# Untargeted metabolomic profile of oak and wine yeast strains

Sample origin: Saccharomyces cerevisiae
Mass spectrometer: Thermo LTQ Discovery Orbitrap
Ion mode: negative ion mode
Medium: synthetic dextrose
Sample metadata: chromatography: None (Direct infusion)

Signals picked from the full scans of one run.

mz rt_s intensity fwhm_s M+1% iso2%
232.929 17 4.2e4 11 - -
367.105 18 3.0e5 9 16 -
654.592 18 1.3e5 3 - -
217.012 18 9.4e4 9 - -
352.935 18 8.5e4 8 - -
314.988 18 6.8e4 6 - -
450.912 18 5.8e4 2 - -
163.692 18 5.7e4 3 - -
270.849 18 5.0e4 13 - -
72.750 18 4.1e4 3 - -
72.785 18 5.6e4 5 - -
97.030 18 4.1e4 8 - -
163.768 19 5.6e4 6 - -
134.926 19 3.4e4 8 - -
307.084 19 2.7e4 3 - -
654.952 19 4.2e5 4 - -
654.747 19 3.4e5 3 - -
163.699 19 9.4e4 2 - -
163.718 19 7.6e4 9 - -
272.828 19 6.7e4 10 - -
72.762 19 6.6e4 5 - -
163.695 20 4.4e4 4 - -
93.035 20 3.0e4 11 - -
655.177 20 3.9e5 5 - -
163.831 20 1.2e5 2 - -
163.846 20 7.2e4 7 - -
72.828 20 3.8e4 7 - -
655.270 21 3.3e5 8 - -
655.319 21 3.1e5 3 - -
163.820 21 9.6e4 3 - -
72.812 21 8.8e4 6 - -
72.797 21 5.6e4 6 - -
655.783 21 4.9e4 5 - -
211.060 21 4.0e4 12 - -
655.345 21 2.7e5 3 - -
655.564 21 2.3e5 2 - -
163.879 21 5.7e4 4 - -
72.832 21 4.8e4 10 - -
72.838 21 4.8e4 10 - -
163.892 21 4.7e4 3 - -
655.215 22 3.9e5 9 - -
157.064 22 2.0e5 14 - -
115.017 22 1.5e5 15 - -
326.560 22 1.1e5 7 - -
160.950 22 9.5e4 9 - -
238.859 22 7.9e4 5 - -
163.794 22 7.7e4 7 - -
163.850 22 6.8e4 8 - -
655.753 22 6.4e4 7 - -
196.962 22 6.1e4 11 - -
272.838 22 5.8e4 11 - -
190.883 22 5.3e4 15 - -
261.002 22 4.3e4 10 - -
292.827 22 3.1e4 3 - -
654.717 22 1.3e5 5 - -
654.901 23 4.7e5 3 - -
654.657 23 1.6e5 3 - -
163.784 23 9.6e4 8 - -
654.484 23 7.5e4 3 - -
336.817 23 7.2e4 9 - -
163.674 23 6.7e4 2 - -
654.421 23 4.6e4 6 - -
72.745 23 3.4e4 2 - -
782.813 23 3.1e4 3 - -
81.643 23 2.4e4 4 - -
654.834 23 3.2e5 3 - -
236.861 23 2.3e5 9 - -
654.929 23 2.2e5 7 - -
198.905 23 1.5e5 9 - -
163.725 23 9.1e4 6 - -
72.762 23 6.7e4 4 - -
163.733 23 5.4e4 9 - -
182.932 23 4.8e4 14 - -
654.996 24 4.3e5 7 - -
163.758 24 9.5e4 8 - -
116.960 24 7.1e4 14 - -
72.777 24 6.1e4 4 - -
72.775 24 5.5e4 5 - -
154.916 24 5.0e4 13 - -
171.139 24 3.0e4 5 - -
94.981 24 2.8e4 8 - -
220.887 24 1.2e5 14 - -
163.765 24 9.7e4 3 - -
163.738 24 8.8e4 5 - -
163.715 24 8.8e4 4 - -
655.485 24 7.9e4 3 - -
72.765 24 6.6e4 5 - -
196.472 24 4.7e4 38 - -
114.028 24 3.2e4 3 - -
196.424 24 2.5e4 6 - -
159.007 25 1.7e5 12 - -
163.836 25 5.6e4 5 - -
72.824 25 4.5e4 10 - -
357.190 25 3.3e4 2 - -
655.304 25 3.9e5 8 - -
654.980 25 3.5e5 4 - -
163.807 25 9.8e4 2 - -
486.176 25 4.9e4 17 - -
104.044 25 4.9e4 13 - -
326.581 26 2.1e5 7 - -
163.813 26 7.8e4 11 - -
180.989 26 5.4e4 13 - -
97.030 26 5.3e4 4 - -
654.874 26 3.1e5 1 - -
59.050 26 2.7e5 12 - -
654.675 26 1.9e5 3 - -
163.711 26 9.2e4 5 - -
163.690 26 9.0e4 1 - -
679.498 26 6.0e4 9 - -
72.746 26 4.7e4 4 - -
419.492 26 4.2e4 3 - -
198.986 26 2.8e4 5 - -
655.030 26 3.2e5 7 - -
320.843 26 4.0e4 8 - -
72.810 27 6.4e4 6 - -
655.702 27 5.0e4 4 - -
72.798 27 8.1e4 7 - -
72.787 27 6.8e4 15 - -
72.834 27 3.3e4 6 - -
655.126 28 3.5e5 6 - -
655.100 28 3.0e5 9 - -
654.917 28 1.8e5 3 - -
655.525 28 1.7e5 5 - -
72.825 28 5.2e4 6 - -
72.839 28 3.6e4 3 - -
163.884 28 3.4e4 5 - -
326.593 28 1.8e5 3 - -
163.841 28 8.5e4 9 - -
655.400 29 4.8e5 4 - -
72.820 29 5.8e4 7 - -
198.987 29 4.6e4 3 - -
321.166 29 3.8e4 2 - -
203.093 29 3.5e4 8 - -
163.905 29 2.6e4 4 - -
654.949 29 5.5e5 5 - -
326.566 29 1.6e5 5 - -
654.617 29 1.1e5 3 - -
163.707 29 9.1e4 2 - -
654.386 29 6.6e4 5 - -
679.484 29 6.6e4 11 - -
72.769 30 1.0e5 2 - -
163.802 30 6.5e4 5 - -
419.479 30 3.5e4 5 - -
163.768 30 8.1e4 11 - -
72.773 30 5.9e4 2 - -
163.772 30 5.9e4 6 - -
326.608 30 4.5e4 7 - -
326.538 30 3.6e4 4 - -
654.775 31 3.1e5 4 - -
654.852 31 2.9e5 4 - -
654.890 31 2.7e5 6 - -
326.575 31 2.0e5 3 - -
654.689 31 2.0e5 3 - -
163.703 31 8.4e4 3 - -
163.670 31 6.6e4 4 - -
72.778 31 6.5e4 20 - -
163.688 31 6.3e4 3 - -
163.721 31 6.2e4 8 - -
72.736 31 3.3e4 2 - -
654.751 31 1.9e5 2 - -
163.750 31 1.1e5 2 - -
72.765 31 6.4e4 10 - -
72.750 31 4.6e4 3 - -
72.762 31 4.1e4 9 - -
654.976 32 5.5e5 2 - -
654.819 32 2.6e5 5 - -
163.726 32 9.2e4 4 - -
72.762 32 4.5e4 3 - -
486.172 32 4.1e4 4 - -
655.356 32 3.4e5 3 - -
655.288 33 5.1e5 3 - -
59.050 33 3.3e5 10 - -
655.554 33 1.4e5 6 - -
655.703 34 1.6e5 3 - -
163.843 34 1.1e5 6 - -
163.851 34 7.7e4 5 - -
163.840 34 7.5e4 10 - -
72.823 34 6.3e4 2 - -
163.897 34 6.0e4 2 - -
72.847 34 4.7e4 9 - -
72.849 34 3.0e4 3 - -
163.930 34 2.8e4 4 - -
655.369 34 3.2e5 4 - -
655.655 34 1.7e5 8 - -
655.882 34 6.8e4 3 - -
163.877 34 6.0e4 7 - -
72.826 34 5.3e4 9 - -
699.983 34 4.0e4 3 - -
93.035 35 4.6e4 4 - -
72.832 35 4.4e4 6 - -
139.017 35 3.1e4 9 - -
655.009 35 2.4e5 2 - -
163.805 35 1.2e5 7 - -
655.135 36 4.2e5 8 - -
326.560 36 2.0e5 3 - -
654.733 36 1.4e5 2 - -
654.786 36 1.2e5 5 - -
654.609 36 9.6e4 3 - -
654.557 36 7.2e4 2 - -
163.883 36 6.9e4 5 - -
654.381 36 5.2e4 4 - -
326.540 36 5.0e4 2 - -
655.995 36 4.1e4 2 - -
654.823 37 2.7e5 2 - -
163.695 37 3.0e4 3 - -
655.266 37 4.5e5 3 - -
655.551 37 1.2e5 2 - -
163.822 37 1.1e5 6 - -
195.700 37 4.9e4 8 - -
655.586 38 2.3e5 7 - -
72.834 38 6.0e4 6 - -
72.855 38 3.3e4 2 - -
655.415 38 2.7e5 5 - -
163.802 38 1.0e5 4 - -
72.836 38 5.0e4 5 - -
163.860 38 4.6e4 3 - -
115.077 38 4.1e4 7 - -
163.919 38 2.9e4 6 - -
655.307 39 4.3e5 4 - -
326.608 39 1.1e5 3 - -
94.981 39 3.5e4 11 - -
655.617 39 1.3e5 3 - -
163.781 39 9.0e4 7 - -
137.028 40 3.1e4 3 - -
654.956 40 6.0e5 4 - -
655.096 40 2.9e5 6 - -
72.751 41 4.0e4 4 - -
419.470 41 3.3e4 5 - -
163.656 41 3.0e4 4 - -
326.560 41 1.2e5 2 - -
679.460 41 5.7e4 3 - -
654.924 41 2.6e5 5 - -
163.727 42 6.0e4 3 - -
72.745 42 4.8e4 4 - -
163.676 42 4.2e4 4 - -
72.743 42 3.7e4 4 - -
654.797 42 3.9e5 2 - -
654.718 42 2.2e5 3 - -
654.769 42 1.5e5 2 - -
163.698 42 7.2e4 4 - -
72.754 42 5.4e4 4 - -
72.741 42 5.2e4 2 - -
72.749 42 3.1e4 4 - -
654.829 43 3.4e5 3 - -
654.513 43 1.8e5 2 - -
72.762 43 6.9e4 2 - -
72.759 43 4.3e4 4 - -
72.735 43 2.1e4 4 - -
